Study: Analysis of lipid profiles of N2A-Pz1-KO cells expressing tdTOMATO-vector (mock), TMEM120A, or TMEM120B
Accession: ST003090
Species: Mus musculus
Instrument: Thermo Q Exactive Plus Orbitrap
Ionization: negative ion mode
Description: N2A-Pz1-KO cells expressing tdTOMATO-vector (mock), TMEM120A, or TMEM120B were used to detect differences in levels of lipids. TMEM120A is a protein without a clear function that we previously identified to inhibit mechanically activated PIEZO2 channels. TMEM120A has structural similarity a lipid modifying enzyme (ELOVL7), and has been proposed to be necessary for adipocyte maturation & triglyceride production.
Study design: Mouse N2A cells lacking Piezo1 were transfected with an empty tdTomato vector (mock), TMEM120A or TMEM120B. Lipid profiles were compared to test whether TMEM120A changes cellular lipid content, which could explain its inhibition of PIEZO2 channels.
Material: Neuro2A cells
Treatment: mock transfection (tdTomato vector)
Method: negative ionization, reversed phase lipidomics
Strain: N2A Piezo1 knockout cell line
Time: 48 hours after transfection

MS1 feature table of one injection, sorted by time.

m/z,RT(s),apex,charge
340.203,811,1.1e5,-
711.559,811,1.1e5,-
834.588,811,1.0e5,1
818.550,811,9.5e4,-
807.553,811,7.0e4,-
745.521,811,6.9e4,-
751.532,811,6.6e4,-
225.150,811,5.7e4,-
421.330,812,3.8e5,1
509.338,812,3.3e5,-
824.583,812,2.8e5,1
820.512,812,2.6e5,1
648.497,812,2.2e5,-
774.538,812,1.3e5,-
791.535,812,1.3e5,-
217.035,812,1.3e5,-
694.272,812,1.3e5,-
435.315,812,1.2e5,-
780.251,812,1.1e5,-
700.483,812,1.1e5,-
534.363,812,9.6e4,-
519.364,812,8.8e4,-
491.382,812,7.7e4,-
920.625,812,7.2e4,-
495.363,812,7.2e4,-
293.179,812,6.5e4,-
783.518,812,6.4e4,-
546.388,812,4.9e4,-
859.591,812,2.3e5,1
562.374,812,1.1e5,-
523.331,812,8.5e4,-
399.348,812,8.0e4,-
871.533,812,6.5e4,-
692.452,813,2.1e5,1
838.600,813,1.9e5,-
685.347,813,1.8e5,1
871.618,813,1.6e5,-
925.600,813,1.6e5,-
401.319,813,1.4e5,-
241.145,813,7.6e4,-
862.621,813,6.4e4,-
846.530,813,3.6e5,1
800.584,813,2.6e5,-
752.540,813,1.9e5,1
499.473,813,9.9e4,-
292.025,813,7.9e4,-
708.547,813,7.2e4,-
736.478,814,1.3e5,-
649.501,814,9.7e4,-
592.575,814,9.6e4,-
864.637,814,8.8e4,-
902.651,814,8.2e4,-
845.570,814,8.1e4,-
206.007,814,5.1e4,-
803.583,814,3.5e5,-
924.597,814,2.3e5,-
401.344,814,2.3e5,-
762.568,814,2.2e5,1
426.877,814,1.5e5,-
774.539,814,1.2e5,-
417.322,814,8.3e4,-
1016.829,814,6.2e4,-
839.624,814,5.2e4,-
316.908,814,4.9e4,-
769.538,815,2.1e5,-
447.345,815,1.9e5,-
728.534,815,1.7e5,-
839.603,815,1.1e5,-
558.485,815,1.1e5,-
486.898,815,9.4e4,-
556.514,815,9.1e4,-
953.294,815,8.4e4,-
663.535,815,7.9e4,-
492.889,815,7.7e4,-
232.049,815,6.3e4,-
962.333,815,5.9e4,-
351.221,815,5.7e4,-
427.360,815,1.4e5,-
770.530,815,1.2e5,-
718.524,815,1.1e5,-
1137.736,815,9.5e4,-
461.331,815,8.3e4,-
233.045,815,7.3e4,-
481.426,815,7.1e4,-
1072.893,815,6.8e4,-
255.160,815,6.5e4,-
393.374,816,3.5e5,1
408.393,816,2.9e5,-
796.550,816,1.6e5,-
838.621,816,1.2e5,-
703.512,816,9.2e4,-
1122.251,816,8.8e4,-
914.651,816,7.7e4,-
444.355,816,6.1e4,-
477.027,816,5.7e4,-
727.529,816,3.4e5,-
768.534,816,3.0e5,-
934.639,816,2.6e5,1
591.572,816,2.5e5,-
555.511,816,2.0e5,-
